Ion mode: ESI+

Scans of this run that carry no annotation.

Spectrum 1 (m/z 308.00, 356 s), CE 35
         #       Mass  Rel. Int.
--------------------------------
         1     175.03         97
         2     202.01        260
         3     208.09         73
         4     209.12         75
         5     244.03        860
         6     245.12        123
         7     265.99        511
         8     280.03        999

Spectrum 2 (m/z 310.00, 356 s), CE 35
         #       Mass  Rel. Int.
--------------------------------
         1     177.12         60
         2     202.00        104
         3     204.01        204
         4     208.09         46
         5     209.09         62
         6     244.04        282
         7     245.18        121
         8     246.05        553
         9     247.15         84
        10     267.90        540
        11     281.99        999

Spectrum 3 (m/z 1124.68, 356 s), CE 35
         #       Mass  Rel. Int.
--------------------------------
         1     994.69         66
         2     995.62         72
         3    1038.64         42
         4    1065.69        930
         5    1066.64        999
         6    1105.68        218
         7    1106.67        239

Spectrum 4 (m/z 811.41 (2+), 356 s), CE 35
         #       Mass  Rel. Int.
--------------------------------
         1     666.12        143
         2     679.80        255
         3     680.42        264
         4     681.07         98
         5     722.65        105
         6     727.86         67
         7     736.60        999
         8     737.38        156
         9     788.18        186
        10     793.15         79
        11     801.76         69
        12    1065.46         71
        13    1164.57        164
        14    1165.62        118

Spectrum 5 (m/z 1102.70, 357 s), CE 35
         #       Mass  Rel. Int.
--------------------------------
         1     485.36        277
         2     486.28        190
         3     504.12         91
         4     607.27        122
         5     608.35         86
         6     647.34        283
         7     648.36        269
         8     665.22        999
         9     666.28        751
        10     892.38        171
        11    1043.26         91
        12    1044.43        214
        13    1083.63        172
        14    1084.61        394

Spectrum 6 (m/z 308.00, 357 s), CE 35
         #       Mass  Rel. Int.
--------------------------------
         1     175.08         81
         2     202.10        277
         3     208.03         84
         4     209.20         90
         5     244.07        878
         6     245.10        108
         7     265.99        557
         8     279.96        999

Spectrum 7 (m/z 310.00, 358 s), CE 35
         #       Mass  Rel. Int.
--------------------------------
         1     177.04         49
         2     202.08         79
         3     204.01        150
         4     208.06         56
         5     209.05         49
         6     244.06        300
         7     245.07         61
         8     246.02        556
         9     247.04         73
        10     267.93        530
        11     282.02        999

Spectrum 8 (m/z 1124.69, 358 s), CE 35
         #       Mass  Rel. Int.
--------------------------------
         1     994.58         66
         2     995.58         68
         3    1038.65         41
         4    1065.63        792
         5    1066.62        999
         6    1105.67        185
         7    1106.64        291

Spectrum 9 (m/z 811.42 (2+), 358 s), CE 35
         #       Mass  Rel. Int.
--------------------------------
         1     665.84         81
         2     666.54         67
         3     679.79        248
         4     680.52        314
         5     722.63        137
         6     736.60        999
         7     737.43        165
         8     788.08        193
         9     793.24         77
        10     801.96         59
        11    1065.52         66
        12    1164.49        171
        13    1165.53        105
        14    1221.60         74

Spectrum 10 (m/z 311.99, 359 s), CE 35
         #       Mass  Rel. Int.
--------------------------------
         1     177.02         61
         2     204.01        200
         3     206.01         92
         4     210.18         59
         5     211.14         63
         6     245.26         75
         7     246.12        597
         8     247.06        154
         9     248.04        342
        10     249.03         50
        11     269.87        624
        12     283.23        168
        13     284.05        999

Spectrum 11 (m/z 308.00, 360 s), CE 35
         #       Mass  Rel. Int.
--------------------------------
         1     175.07         66
         2     202.00        271
         3     208.15         91
         4     209.12         81
         5     244.04        866
         6     245.07        120
         7     265.95        542
         8     280.09        999

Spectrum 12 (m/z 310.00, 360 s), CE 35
         #       Mass  Rel. Int.
--------------------------------
         1     177.09         55
         2     202.04         93
         3     203.96        168
         4     208.18         48
         5     209.09         62
         6     244.06        261
         7     245.35         94
         8     246.10        496
         9     247.05         74
        10     267.89        514
        11     282.10        999

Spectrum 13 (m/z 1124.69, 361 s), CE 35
         #       Mass  Rel. Int.
--------------------------------
         1     995.57         75
         2    1038.70         44
         3    1065.73        502
         4    1066.67        999
         5    1096.61         48
         6    1105.86        120
         7    1106.69        226

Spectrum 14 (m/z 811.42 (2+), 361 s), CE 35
         #       Mass  Rel. Int.
--------------------------------
         1     666.12        152
         2     679.80        333
         3     680.50        472
         4     722.59        213
         5     728.05         89
         6     736.32        744
         7     737.01        999
         8     788.14        258
         9     789.04         81
        10     793.22        131
        11     801.71         90
        12    1065.54         84
        13    1164.53        195
        14    1165.53        177

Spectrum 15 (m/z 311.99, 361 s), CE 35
         #       Mass  Rel. Int.
--------------------------------
         1     177.00         66
         2     203.96        193
         3     206.04        106
         4     210.05         63
         5     211.16         72
         6     245.15         54
         7     246.08        599
         8     247.07        148
         9     248.03        326
        10     269.83        578
        11     283.14        135
        12     284.04        999

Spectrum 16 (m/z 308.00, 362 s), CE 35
         #       Mass  Rel. Int.
--------------------------------
         1     175.05         93
         2     202.00        254
         3     208.11         68
         4     209.10         96
         5     244.02        884
         6     245.12        126
         7     265.90        544
         8     280.02        999

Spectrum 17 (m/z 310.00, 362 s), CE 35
         #       Mass  Rel. Int.
--------------------------------
         1     177.05         56
         2     202.01         75
         3     203.98        180
         4     208.13         42
         5     209.05         64
         6     244.05        289
         7     245.09         62
         8     246.07        566
         9     247.17         75
        10     268.04        512
        11     281.97        999

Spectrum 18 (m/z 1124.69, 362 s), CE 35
         #       Mass  Rel. Int.
--------------------------------
         1     994.57         75
         2     995.61         59
         3    1065.66        999
         4    1066.64        895
         5    1105.67        235
         6    1106.65        225

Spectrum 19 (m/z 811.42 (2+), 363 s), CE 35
         #       Mass  Rel. Int.
--------------------------------
         1     665.86         72
         2     666.56         71
         3     680.08        511
         4     680.97         81
         5     722.39         73
         6     723.10         84
         7     736.58        999
         8     737.40        140
         9     787.88        100
        10     788.56        118
        11     793.21         83
        12    1065.46         76
        13    1164.52        168
        14    1165.57        106

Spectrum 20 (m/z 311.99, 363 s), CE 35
         #       Mass  Rel. Int.
--------------------------------
         1     177.01         52
         2     203.98        186
         3     206.04         65
         4     210.11         50
         5     211.14         62
         6     246.06        604
         7     247.03        105
         8     248.05        270
         9     270.01        555
        10     283.03         73
        11     284.08        999

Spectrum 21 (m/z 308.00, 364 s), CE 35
         #       Mass  Rel. Int.
--------------------------------
         1     175.10         84
         2     201.98        272
         3     208.14         59
         4     209.12         70
         5     244.03        856
         6     245.12        125
         7     265.99        471
         8     280.04        999

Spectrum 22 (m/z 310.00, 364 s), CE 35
         #       Mass  Rel. Int.
--------------------------------
         1     177.09         56
         2     202.00         71
         3     204.03        199
         4     208.20         45
         5     209.13         57
         6     244.04        277
         7     245.09         50
         8     246.04        535
         9     247.14         67
        10     267.91        536
        11     282.09        999

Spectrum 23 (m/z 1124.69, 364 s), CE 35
         #       Mass  Rel. Int.
--------------------------------
         1     994.66         58
         2     995.63         61
         3    1065.62        742
         4    1066.62        999
         5    1105.71        175
         6    1106.67        244

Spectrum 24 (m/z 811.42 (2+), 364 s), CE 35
         #       Mass  Rel. Int.
--------------------------------
         1     666.50        104
         2     680.19        492
         3     680.97        138
         4     722.74        119
         5     728.01         68
         6     736.75        999
         7     737.46        324
         8     788.55        203
         9     793.73         65
        10    1066.50         55
        11    1164.54         98
        12    1165.61        152
        13    1166.58         59
        14    1222.60         78

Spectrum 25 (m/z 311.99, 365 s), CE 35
         #       Mass  Rel. Int.
--------------------------------
         1     177.08         48
         2     204.13        134
         3     206.10         95
         4     210.06         48
         5     211.07         51
         6     245.19         63
         7     246.08        489
         8     247.10        107
         9     248.08        270
        10     270.00        488
        11     283.92        999

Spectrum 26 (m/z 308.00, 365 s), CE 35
         #       Mass  Rel. Int.
--------------------------------
         1     175.10         77
         2     202.12        277
         3     208.18         73
         4     209.22         81
         5     244.06        869
         6     245.16        111
         7     265.98        565
         8     279.99        999

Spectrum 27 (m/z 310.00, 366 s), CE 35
         #       Mass  Rel. Int.
--------------------------------
         1     176.95         44
         2     202.00         87
         3     204.01        170
         4     208.09         53
         5     208.97         52
         6     244.07        260
         7     245.19         56
         8     246.05        482
         9     247.05         64
        10     267.95        532
        11     281.99        999

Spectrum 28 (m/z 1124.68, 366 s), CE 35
         #       Mass  Rel. Int.
--------------------------------
         1     994.68         67
         2     995.68         60
         3    1065.67        906
         4    1066.64        999
         5    1105.74        206
         6    1106.65        269

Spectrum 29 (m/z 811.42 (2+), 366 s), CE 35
         #       Mass  Rel. Int.
--------------------------------
         1     666.09        190
         2     680.14        702
         3     681.04         96
         4     722.73        198
         5     736.36        696
         6     737.01        999
         7     788.16        314
         8     793.71        132
         9     801.70         82
        10    1065.48         86
        11    1066.52         79
        12    1164.60        207
        13    1165.53        184
        14    1222.59         83

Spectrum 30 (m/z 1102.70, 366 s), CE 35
         #       Mass  Rel. Int.
--------------------------------
         1     339.23         96
         2     485.24        187
         3     486.25        189
         4     607.29         82
         5     647.25        263
         6     648.34        305
         7     665.22        999
         8     666.27        877
         9     892.52        105
        10     971.53        109
        11    1043.61        111
        12    1044.43        218
        13    1083.58        140
        14    1084.59        430

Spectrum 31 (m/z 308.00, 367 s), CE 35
         #       Mass  Rel. Int.
--------------------------------
         1     175.10         87
         2     202.03        275
         3     208.11         77
         4     209.09         83
         5     244.06        889
         6     245.06        126
         7     265.95        549
         8     279.99        999

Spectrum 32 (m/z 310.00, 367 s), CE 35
         #       Mass  Rel. Int.
--------------------------------
         1     177.05         46
         2     201.98         79
         3     203.98        167
         4     209.18         71
         5     244.06        263
         6     245.20         69
         7     246.03        563
         8     247.08         70
         9     267.98        478
        10     282.07        999

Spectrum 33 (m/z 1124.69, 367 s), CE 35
         #       Mass  Rel. Int.
--------------------------------
         1     994.59         75
         2     995.68         67
         3    1037.78         46
         4    1038.72         44
         5    1065.68        968
         6    1066.64        999
         7    1095.56         40
         8    1105.65        210
         9    1106.64        267

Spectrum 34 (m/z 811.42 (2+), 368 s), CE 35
         #       Mass  Rel. Int.
--------------------------------
         1     666.13        134
         2     680.10        432
         3     680.92        124
         4     722.73        138
         5     728.06         51
         6     736.69        999
         7     737.46        286
         8     788.29        193
         9     793.40         62
        10     794.01         51
        11    1066.53         66
        12    1164.53        120
        13    1165.57        157
        14    1222.58         53

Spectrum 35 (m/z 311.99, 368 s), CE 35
         #       Mass  Rel. Int.
--------------------------------
         1     177.10         49
         2     204.07        179
         3     206.04         90
         4     210.10         56
         5     211.06         64
         6     246.02        629
         7     247.11        140
         8     248.09        283
         9     249.17         42
        10     269.91        559
        11     283.27        140
        12     284.01        999

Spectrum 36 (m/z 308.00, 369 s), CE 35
         #       Mass  Rel. Int.
--------------------------------
         1     175.07         93
         2     202.02        263
         3     208.07         59
         4     209.16         76
         5     244.09        834
         6     245.18        143
         7     265.94        557
         8     280.08        999

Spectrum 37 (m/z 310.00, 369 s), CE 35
         #       Mass  Rel. Int.
--------------------------------
         1     176.98         50
         2     202.00         87
         3     204.13        148
         4     208.04         45
         5     209.07         56
         6     211.18         43
         7     244.03        235
         8     245.20         62
         9     246.10        492
        10     247.19         65
        11     267.91        574
        12     281.96        999

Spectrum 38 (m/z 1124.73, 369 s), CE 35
         #       Mass  Rel. Int.
--------------------------------
         1     995.62         66
         2    1038.67         57
         3    1066.10        421
         4    1066.73        999
         5    1067.67         81
         6    1096.65         51
         7    1106.67        315

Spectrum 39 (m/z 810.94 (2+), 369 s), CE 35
         #       Mass  Rel. Int.
--------------------------------
         1     665.88        149
         2     680.02        757
         3     680.96        101
         4     722.36        125
         5     723.08        141
         6     727.84        107
         7     736.38        999
         8     737.09        688
         9     788.02        216
        10     793.14         94
        11    1065.40        120
        12    1164.52        227
        13    1165.57        108
        14    1221.61        108

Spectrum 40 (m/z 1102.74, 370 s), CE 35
         #       Mass  Rel. Int.
--------------------------------
         1     339.15         77
         2     485.18        190
         3     486.37        294
         4     607.38         84
         5     647.31        159
         6     648.27        213
         7     665.22        535
         8     666.18        999
         9     745.82         62
        10     876.14         88
        11     892.48        174
        12     971.49         89
        13    1044.36        152
        14    1084.50        386

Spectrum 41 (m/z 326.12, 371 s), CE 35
         #       Mass  Rel. Int.
--------------------------------
         1     127.14         71
         2     128.19         62
         3     162.96        128
         4     163.89         99
         5     224.05         56
         6     254.02        159
         7     259.84        171
         8     269.26        105
         9     271.52         72
        10     272.14        426
        11     282.06        205
        12     289.41        691
        13     290.03        999
        14     308.02        152

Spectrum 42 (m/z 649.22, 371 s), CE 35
         #       Mass  Rel. Int.
--------------------------------
         1     252.99        257
         2     307.41        248
         3     325.12        691
         4     589.06        130
         5     603.47        999

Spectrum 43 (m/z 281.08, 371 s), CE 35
         #       Mass  Rel. Int.
--------------------------------
         1     152.15         58
         2     217.09        999

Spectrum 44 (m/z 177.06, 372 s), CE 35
         #       Mass  Rel. Int.
--------------------------------
         1      61.11        262
         2     134.04        999

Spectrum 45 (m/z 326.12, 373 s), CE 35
         #       Mass  Rel. Int.
--------------------------------
         1     127.10         62
         2     144.99         43
         3     146.05         68
         4     162.95         50
         5     164.02         66
         6     254.04         89
         7     259.16         61
         8     260.05         81
         9     269.18         44
        10     272.07        280
        11     282.11        180
        12     289.13        149
        13     289.92        999
        14     307.97         78

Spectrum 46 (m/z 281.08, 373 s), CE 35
         #       Mass  Rel. Int.
--------------------------------
         1     152.15         50
         2     217.09        999

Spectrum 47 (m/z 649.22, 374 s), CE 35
         #       Mass  Rel. Int.
--------------------------------
         1     221.36        343
         2     324.99        999
         3     437.25        427
         4     486.84        825

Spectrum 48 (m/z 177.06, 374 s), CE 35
         #       Mass  Rel. Int.
--------------------------------
         1      61.15        285
         2     134.14        999

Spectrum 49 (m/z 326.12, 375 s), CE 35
         #       Mass  Rel. Int.
--------------------------------
         1     127.14         43
         2     128.10         47
         3     144.96         71
         4     163.09         61
         5     164.07         60
         6     254.24        105
         7     259.81        131
         8     269.21         57
         9     270.19         46
        10     272.03        355
        11     282.01        221
        12     289.16        177
        13     289.86        999
        14     308.17        110

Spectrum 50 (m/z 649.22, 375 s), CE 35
         #       Mass  Rel. Int.
--------------------------------
         1     261.41        458
         2     324.95        999
         3     485.23        253
         4     617.04        820

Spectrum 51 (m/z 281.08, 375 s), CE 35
         #       Mass  Rel. Int.
--------------------------------
         1     152.14         55
         2     217.05        999

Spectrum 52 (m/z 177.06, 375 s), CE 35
         #       Mass  Rel. Int.
--------------------------------
         1      61.08        252
         2     134.09        999

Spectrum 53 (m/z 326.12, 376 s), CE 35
         #       Mass  Rel. Int.
--------------------------------
         1     127.14         46
         2     145.07         53
         3     163.03         57
         4     164.03         63
         5     253.96         73
         6     258.93         44
         7     259.91        150
         8     268.26         69
         9     269.18        271
        10     271.96        290
        11     281.98        185
        12     289.18        136
        13     289.87        999
        14     308.06         96

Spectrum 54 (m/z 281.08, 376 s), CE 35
         #       Mass  Rel. Int.
--------------------------------
         1     152.15         55
         2     217.07        999

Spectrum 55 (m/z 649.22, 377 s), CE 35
         #       Mass  Rel. Int.
--------------------------------
         1     305.46        470
         2     325.29        174
         3     427.78        194
         4     469.30        999
         5     603.56        362

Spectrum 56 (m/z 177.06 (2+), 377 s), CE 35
         #       Mass  Rel. Int.
--------------------------------
         1      61.12        281
         2     134.03        999

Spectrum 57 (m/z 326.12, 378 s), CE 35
         #       Mass  Rel. Int.
--------------------------------
         1     146.01         53
         2     163.07         92
         3     247.87         43
         4     253.90         86
         5     258.95         58
         6     259.91        108
         7     269.29         94
         8     270.32         43
         9     271.92        228
        10     282.13        235
        11     289.85        999
        12     308.13         85

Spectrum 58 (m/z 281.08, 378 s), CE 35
         #       Mass  Rel. Int.
--------------------------------
         1     152.14         58
         2     217.10        999

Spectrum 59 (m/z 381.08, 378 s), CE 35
         #       Mass  Rel. Int.
--------------------------------
         1     219.15         90
         2     290.87        119
         3     311.92        339
         4     313.06        999

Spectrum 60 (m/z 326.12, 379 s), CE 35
         #       Mass  Rel. Int.
--------------------------------
         1     145.16         45
         2     163.07         77
         3     164.13         44
         4     223.96         45
         5     253.92        114
         6     259.11         56
         7     260.10         66
         8     269.28        120
         9     270.37        105
        10     272.07        220
        11     282.01        370
        12     289.31        227
        13     290.05        999
        14     308.08        108
